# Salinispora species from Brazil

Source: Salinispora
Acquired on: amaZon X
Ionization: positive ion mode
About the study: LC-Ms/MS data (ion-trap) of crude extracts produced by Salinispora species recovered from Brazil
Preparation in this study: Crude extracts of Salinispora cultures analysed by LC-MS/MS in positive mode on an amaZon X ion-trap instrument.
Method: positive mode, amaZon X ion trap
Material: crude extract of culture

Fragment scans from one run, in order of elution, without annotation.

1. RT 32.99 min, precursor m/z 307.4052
#Mass  Relative
272.1483  999
288.9923  586
289.2177  553
249.1469  140

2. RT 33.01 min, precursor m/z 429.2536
#Mass  Relative
285.1171  999
341.2419  682
313.1424  505
411.3091  247
412.2030  224
387.2245  197
309.2716  186
311.1523  162
286.0575  159
314.2022  136
410.2717  127
386.0518  113
394.1358  112
391.1301  112
288.0865  107
393.0930  86
277.9373  81
397.9790  79
398.2156  72
311.3535  72
354.2109  68
331.0973  64

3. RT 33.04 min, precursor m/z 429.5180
#Mass  Relative
313.1156  999
387.1737  720
411.2454  668
285.0574  522
341.2593  508
393.1235  288
371.0894  253
369.2956  228
286.0859  192
420.8690  182
313.3508  145
229.0857  142
279.2442  127
422.7108  126
407.3049  122
301.3047  117
293.1795  111
421.2734  109
219.1054  108
262.0578  98
263.1791  92
247.0580  90

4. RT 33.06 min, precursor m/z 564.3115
#Mass  Relative
439.2856  999
486.2581  948
504.2740  458
487.2415  322
546.2673  297
440.2594  210
547.2756  93
505.3149  90
361.2269  81
486.3875  57
379.2177  40
397.3246  34
439.5177  33
545.4672  31
522.2153  30
362.1704  26
388.1038  21

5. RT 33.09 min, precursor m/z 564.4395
#Mass  Relative
439.2811  999
486.2498  980
504.2729  443
487.2363  346
440.2742  307
546.3096  235
505.2360  100
361.2600  73
522.2423  61
547.2687  51
379.2481  43
486.4311  37
439.4745  33
561.5295  21
397.2191  21
380.2739  20

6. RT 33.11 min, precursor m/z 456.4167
#Mass  Relative
261.1332  999
421.2429  756
420.2623  592
438.1952  463
330.3049  452
271.9738  412
447.7110  404
399.7109  382
447.2109  367
231.1055  338
313.1458  296
413.1188  291
216.0854  264
228.9742  259
213.9975  244
414.2732  237
301.1484  236
275.1167  233
439.2543  223
389.0199  220
270.9728  214
397.2223  211

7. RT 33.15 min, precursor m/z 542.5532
#Mass  Relative
464.2663  999
465.2810  227
524.2869  190
464.4216  65
465.4211  43
525.2971  23
483.1901  21
339.2313  21

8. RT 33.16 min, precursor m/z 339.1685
#Mass  Relative
303.2982  999
321.2911  856
322.2952  540
226.2742  273
278.0193  237
240.1097  150
277.1484  142
251.2106  127
247.2419  106
212.1163  92
281.1778  92
265.2321  81
308.1167  77
268.2419  61
261.1158  53
283.1787  52
331.6529  40
306.9269  27
320.0513  27

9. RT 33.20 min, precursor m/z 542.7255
#Mass  Relative
464.2757  999
524.2496  333
465.2650  282
464.4438  61
525.3540  51
339.2641  26

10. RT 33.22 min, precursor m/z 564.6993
#Mass  Relative
439.2758  999
486.2670  920
504.2846  569
487.2639  271
440.2778  270
546.2596  190
505.2348  106
379.2799  65
522.2814  62
421.2693  58
547.2411  53
361.1959  36
380.3366  29
362.2519  25
486.5105  23
383.0887  23

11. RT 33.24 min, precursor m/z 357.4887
#Mass  Relative
339.2339  999
247.1172  376
321.2478  369
275.1810  356
243.1716  330
221.0988  320
229.1372  261
215.1383  215
235.1291  189
261.1786  139
225.1094  127
340.2381  99
203.1065  95
207.0812  89
239.1532  88
322.2358  55
217.1435  55
201.0590  54
301.2002  51
216.1084  50
297.2672  45
247.2785  44

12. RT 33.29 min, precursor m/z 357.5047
#Mass  Relative
321.2267  999
339.2167  890
215.1217  832
221.1241  815
247.1037  774
261.1183  604
229.1199  600
235.1401  515
275.1796  454
243.1891  416
203.1731  399
223.0918  234
257.2036  196
249.1496  191
201.1098  176
244.2223  166
340.2106  152
207.0579  150
311.2480  143
211.1681  143
202.1092  141
217.1014  129

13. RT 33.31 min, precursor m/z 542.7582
#Mass  Relative
464.2676  999
524.2894  269
465.2871  232
525.3205  70
339.2670  28

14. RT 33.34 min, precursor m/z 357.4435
#Mass  Relative
339.2160  999
247.1656  886
215.1559  465
275.1963  432
243.1188  413
221.1423  362
340.2568  266
261.1617  264
321.2050  242
235.0758  217
203.1881  186
217.1559  136
207.1460  134
297.2510  127
257.2011  123
276.1665  122
211.1154  115
201.0993  114
322.1632  105
202.1772  103
229.1350  103
301.2271  100

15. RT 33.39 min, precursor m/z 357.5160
#Mass  Relative
339.2501  999
215.1147  378
321.3235  367
261.1082  357
247.0779  357
221.0620  325
243.1489  287
297.2152  210
340.2111  203
235.1464  202
229.1215  163
275.0392  146
203.1232  119
301.1684  113
298.2108  107
312.1794  93
276.1135  80
216.0952  78
283.2733  67
260.7134  60
211.0931  60
262.1718  59

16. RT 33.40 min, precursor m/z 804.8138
#Mass  Relative
429.1758  999
483.1742  270
661.8378  255
757.5544  221
455.2169  207
718.3379  183
786.4606  172
690.2614  167
413.0563  137
751.1920  137
501.3679  134
238.9290  132
411.1485  126
769.3795  125
633.5256  119
654.2155  115
787.2151  115
386.1171  111
355.0858  100
785.5872  96
441.0541  95
754.2422  93

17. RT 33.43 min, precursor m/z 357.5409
#Mass  Relative
221.1004  999
339.2290  964
247.1181  725
215.1638  715
321.2367  586
275.1718  585
243.1663  476
261.1435  468
229.1451  267
257.1127  263
203.1442  220
235.0505  203
322.2508  174
340.2914  170
347.6795  137
265.1159  119
225.1390  113
222.9300  113
217.1727  111
249.2572  105
262.1552  102
316.2120  98

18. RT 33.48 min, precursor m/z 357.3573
#Mass  Relative
339.2434  999
247.1669  640
261.1573  503
221.0907  477
235.1167  461
229.1349  459
275.1115  320
321.2791  310
215.0997  284
203.0938  282
243.1501  207
297.1903  197
211.1202  161
207.0754  136
225.0268  130
201.0857  126
257.1936  115
217.1552  109
340.2080  99
301.1798  98
338.3047  90
263.0856  88

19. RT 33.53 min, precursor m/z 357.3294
#Mass  Relative
247.1082  999
339.2766  858
215.1439  764
261.0504  566
257.1433  453
321.2200  413
221.0869  377
275.1940  340
301.1883  309
203.1562  303
233.0858  264
345.0556  190
229.1274  188
225.0871  173
243.2061  170
244.0855  168
203.8982  149
281.2421  147
261.9919  143
249.1284  142
209.0545  121
265.1662  98

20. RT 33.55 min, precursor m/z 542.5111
#Mass  Relative
464.2629  999
524.2903  180
465.2190  160
339.2155  31
525.3112  28
483.2855  24

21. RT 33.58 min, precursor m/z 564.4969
#Mass  Relative
439.2748  999
486.2718  962
504.2679  380
440.2966  335
487.2662  273
546.2672  253
505.2173  101
361.2200  96
547.2524  55
379.3171  46
362.2308  44
522.3090  31
421.3202  26

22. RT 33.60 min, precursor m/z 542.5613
#Mass  Relative
464.2675  999
524.2927  293
465.2745  152
525.3864  31
482.3041  23

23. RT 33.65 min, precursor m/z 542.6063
#Mass  Relative
464.2528  999
524.2769  249
465.2578  216
525.3191  57
302.0859  22

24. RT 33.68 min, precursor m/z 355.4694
#Mass  Relative
337.2741  999
319.2009  277
241.1403  127
223.0545  112
263.0956  109
237.2105  92
268.1473  86
338.2590  82
324.3984  70
314.1311  65
225.0545  59
239.0987  54
295.1795  53
213.0234  53
286.1791  50
228.1284  48
269.2423  43
227.1703  37
323.0544  36
249.0680  34
200.1480  31
332.3979  30

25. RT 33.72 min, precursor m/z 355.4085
#Mass  Relative
337.2425  999
319.1976  387
227.1022  273
295.1736  140
338.2383  124
213.1526  113
267.2336  109
241.0861  74
245.0387  69
327.2422  59
231.1168  54
243.9918  52
215.2417  48
239.0231  41
201.0110  36
220.9914  32
309.1480  31
263.0546  31
291.2418  28
242.1480  27
285.1775  25
259.0859  22

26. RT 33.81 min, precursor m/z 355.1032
#Mass  Relative
337.2558  999
319.2904  256
294.2118  108
246.9923  93
208.8985  92
331.2327  75
227.1167  70
213.0856  68
255.1628  63
336.2430  60
332.3979  53
338.0872  52
229.1468  49
223.0854  48
309.0540  46
225.1172  41
202.9919  40
320.0855  33
216.2726  22
263.1135  20

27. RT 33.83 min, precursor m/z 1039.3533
#Mass  Relative
318.0859  999
619.3049  949
525.1484  945
790.3992  816
1021.3981  682
546.3364  672
721.1288  542
901.4651  538
980.3389  535
1002.7786  504
536.2894  478
979.4422  414
584.1808  390
478.1487  362
960.4607  332
586.3699  329
866.4023  286
647.2117  276
795.3983  271
835.3376  264
751.2109  263
596.2737  257

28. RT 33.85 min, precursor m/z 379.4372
#Mass  Relative
347.1021  999
348.0399  200
365.0590  116
335.1225  40
361.2424  40
303.1333  36
292.1397  25
305.0544  24
365.9870  24
362.1100  24
249.1123  24
261.1202  22
275.0543  22
336.1349  22

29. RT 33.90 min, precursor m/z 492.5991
#Mass  Relative
414.3073  999
474.3181  470
415.2659  241
475.2849  77
339.2311  57
415.4603  32

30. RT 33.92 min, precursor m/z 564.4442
#Mass  Relative
439.3085  999
486.2298  931
504.2895  418
487.2345  336
546.2383  172
440.2846  158
361.2282  80
547.2443  49
522.2311  49
505.2637  46
380.2832  29
421.3184  28
362.2127  26
469.4107  26
379.2981  25
423.2541  25
529.2950  24
527.3912  22

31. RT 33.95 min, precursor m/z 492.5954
#Mass  Relative
414.2952  999
474.2963  487
415.2970  248
475.3141  64
414.4906  53
339.2473  39

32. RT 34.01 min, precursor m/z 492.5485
#Mass  Relative
414.2822  999
474.3129  377
415.3111  130
339.2244  46
475.3147  34

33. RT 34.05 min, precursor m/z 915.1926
#Mass  Relative
530.1978  999
620.4670  944
527.3361  782
810.9006  676
456.1935  665
397.2735  491
493.7421  481
436.1173  442
315.1801  437
879.3066  434
855.4464  420
468.1173  418
802.2129  371
704.3049  362
897.6808  352
857.4327  345
470.2257  335
489.0234  332
810.5884  328
720.4454  325
502.3365  319
500.0547  319

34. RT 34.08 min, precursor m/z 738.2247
#Mass  Relative
709.4205  999
702.2386  945
475.5547  808
701.4454  732
720.4742  724
602.2572  698
525.1185  658
534.3678  618
594.6892  617
501.2114  575
692.3674  549
663.3540  549
357.1914  546
691.4573  537
648.1235  499
478.3864  488
620.2935  479
447.4300  475
650.7485  475
450.1895  473
299.0547  469
461.4247  450

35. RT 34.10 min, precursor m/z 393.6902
#Mass  Relative
361.0971  999
379.0717  277
362.0841  200
220.0588  87
232.1032  64
260.9864  61
321.1102  57
322.2326  51
293.1794  49
349.1551  46
357.1812  46
380.0862  46
383.0544  42
375.1952  40
242.0235  35
384.2705  35
383.8367  35
382.1033  33
291.1484  30
274.9921  29
257.1172  28
304.8984  24

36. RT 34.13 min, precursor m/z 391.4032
#Mass  Relative
255.0826  999
355.1969  506
373.1349  446
345.0589  409
354.1255  323
275.0507  278
243.0547  256
322.1481  248
239.9918  246
333.1178  243
373.3389  241
363.2111  239
246.0547  233
261.0304  233
374.2106  225
345.2782  219
256.1451  216
345.8986  211
359.1740  204
229.0542  180
224.0234  147
337.1483  145

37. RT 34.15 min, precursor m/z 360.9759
#Mass  Relative
342.1506  999
268.2546  890
295.1327  869
343.1740  663
213.0858  657
297.1488  622
205.0231  547
325.1545  508
256.1482  487
264.0854  464
312.1485  440
299.0546  406
303.1797  392
347.3364  383
304.2106  364
285.0865  351
346.1480  333
244.0544  310
323.8360  271
293.2110  269
328.1157  262
317.0544  262

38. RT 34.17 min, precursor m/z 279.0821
#Mass  Relative
261.2107  999
260.2420  885
265.0544  826
264.1167  655
204.9918  595
205.9605  545
255.0855  332

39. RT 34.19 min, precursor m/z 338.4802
#Mass  Relative
303.3093  999
321.3020  544
322.2917  234
220.0476  173
264.2109  164
233.1710  140
205.1374  138
320.3348  132
235.1796  129
304.3577  114
226.1792  108
320.1042  97
296.1163  82
218.0227  81
311.1209  79
295.1796  74
206.9911  70
301.9919  66
216.0221  65
265.1791  58
223.2103  52
280.1167  48

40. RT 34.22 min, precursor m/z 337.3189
#Mass  Relative
279.1171  999
227.0544  851
335.2032  795
307.2421  764
281.1792  643
237.1174  501
311.7420  380
319.0237  377
247.1479  342
263.1171  310
293.1797  296
303.1808  276
305.1796  263
236.1476  130
319.3396  114
291.1775  106
301.1148  83
323.1663  29

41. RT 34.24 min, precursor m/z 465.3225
#Mass  Relative
339.2499  999
321.2440  659
447.2241  394
446.2369  380
233.1401  376
215.1171  373
340.2603  281
328.1795  255
203.0869  247
429.1724  238
251.1694  234
309.1415  191
331.1807  183
239.1683  175
382.1282  175
291.2026  165
229.0939  158
433.1348  157
283.1226  149
405.1546  148
330.1561  144
316.1214  140

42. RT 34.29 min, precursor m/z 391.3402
#Mass  Relative
255.0413  999
373.1412  912
331.1404  782
208.2106  691
381.2421  604
374.2421  582
332.1093  557
278.1171  396
355.1483  359
317.1485  300
347.1791  267
319.0551  265
306.9297  247
308.0854  194
344.8357  191
209.0238  174
349.1792  169
304.0765  160
305.1171  155
240.0856  142
298.0536  127
329.1478  115

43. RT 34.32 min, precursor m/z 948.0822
#Mass  Relative
526.2275  999
930.6259  748
586.3164  668
847.5594  593
683.1401  544
873.2461  518
679.2111  504
681.4109  483
925.3073  441
737.4930  429
784.2753  409
731.3054  391
920.5541  389
444.0872  381
722.2426  381
636.4297  366
796.4603  332
411.0548  322
796.0391  310
815.5874  306
898.4972  297
649.2462  280

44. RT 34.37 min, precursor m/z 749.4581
#Mass  Relative
713.3297  999
713.0360  797
694.8914  765
732.3044  715
507.3608  688
692.1534  624
400.7736  597
496.2737  539
394.1794  500
451.2563  474
730.4424  458
662.2130  457
477.7109  457
546.2111  425
628.0549  406
335.2012  403
438.2314  395
408.3276  385
432.1183  383
715.9474  378
689.3329  373
437.1328  367

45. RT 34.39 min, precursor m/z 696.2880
#Mass  Relative
664.2748  999
659.3959  693
597.4369  545
677.4116  539
677.8072  516
678.3919  494
532.3524  448
638.2227  397
663.2882  330
578.2007  329
521.1236  300
523.3861  283
492.7734  265
384.1591  254
649.3545  252
343.2066  249
661.3585  245
545.1381  242
261.1169  237
616.2736  234
495.0646  231
471.3994  230

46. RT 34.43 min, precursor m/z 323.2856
#Mass  Relative
304.2297  999
263.1171  987
212.1172  899
311.2419  804
279.1479  645
305.1478  519
277.0229  402
287.1463  287
265.0231  260
207.0510  254
253.8640  226
294.1462  210
225.2089  190
311.8966  182
303.1103  89
219.0173  74
251.1667  52

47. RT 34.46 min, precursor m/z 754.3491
#Mass  Relative
717.4743  999
736.4482  923
718.3233  779
457.1976  751
409.1830  667
745.0208  637
662.3130  585
571.1487  527
428.1723  465
443.2846  440
495.1798  435
737.5221  433
722.3087  420
721.1668  410
729.8372  407
679.2913  390
521.3137  386
655.8059  382
559.6934  378
406.2424  374
697.4050  374
644.4253  373

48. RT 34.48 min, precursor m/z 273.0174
#Mass  Relative
229.9915  999
271.0233  822
254.0541  329

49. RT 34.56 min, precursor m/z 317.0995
#Mass  Relative
299.1635  999
260.0234  767
257.1170  682
254.1796  664
261.0755  649
227.2108  530
303.8672  520
243.1477  455
300.1482  147

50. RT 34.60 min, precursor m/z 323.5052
#Mass  Relative
277.1583  999
235.0859  517
222.0250  235
265.0859  225
251.2162  183
277.3450  168
279.1166  149
207.0550  111
295.0860  109
305.2714  105
231.0217  31

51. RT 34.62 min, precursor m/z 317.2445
#Mass  Relative
258.0542  999
298.0876  750
299.1884  749
276.0854  465
272.0543  450
275.1472  384
262.0840  346

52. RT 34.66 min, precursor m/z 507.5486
#Mass  Relative
471.3714  999
489.3593  252
472.3463  210
490.3536  70
471.5140  54
472.5274  29

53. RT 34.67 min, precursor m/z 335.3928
#Mass  Relative
307.1179  999
259.9924  681
317.1611  545
303.1156  418
259.2409  385
275.0237  272
288.8630  201
317.2742  76

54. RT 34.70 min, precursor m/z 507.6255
#Mass  Relative
471.3536  999
472.3308  271
489.3498  265
471.5338  75
490.2871  42
489.4796  22

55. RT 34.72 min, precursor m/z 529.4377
#Mass  Relative
482.3720  999
483.3893  243
512.3510  127
511.3219  118
495.2832  61
482.5125  55
454.3616  44
455.3466  39
440.3204  39
496.3432  38
341.2803  33

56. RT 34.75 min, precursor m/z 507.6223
#Mass  Relative
471.3653  999
472.3322  295
489.3434  242
471.5316  64
490.4633  25
489.5650  23

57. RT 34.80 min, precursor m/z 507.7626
#Mass  Relative
471.3716  999
472.3587  365
489.3291  265
490.3503  80
472.5415  31
339.1177  22

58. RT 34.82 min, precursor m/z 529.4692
#Mass  Relative
482.3306  999
483.3486  252
512.3363  150
511.3241  129
495.3137  82
455.1916  52
482.4729  44
502.8362  42
493.2156  41
454.3105  40
441.3218  36
466.2696  35
501.3672  35
409.2108  32
496.2931  32
470.2617  30
513.3546  29
354.3669  26
483.5507  25
341.1669  24
331.2510  23
299.2732  23

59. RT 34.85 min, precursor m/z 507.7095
#Mass  Relative
471.3632  999
472.3750  385
489.3289  293
490.2840  75
489.5284  26

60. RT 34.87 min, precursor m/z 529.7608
#Mass  Relative
482.3503  999
483.3677  262
512.3293  262
511.3275  224
440.2763  156
495.3348  98
513.3321  96
482.5138  77
484.3864  74
284.9919  65
441.2545  65
519.7422  64
468.2939  62
464.0898  61
407.3361  46
412.2741  45
479.1485  41
313.0231  40
378.1485  38
390.3672  38
452.3051  38
456.1492  36
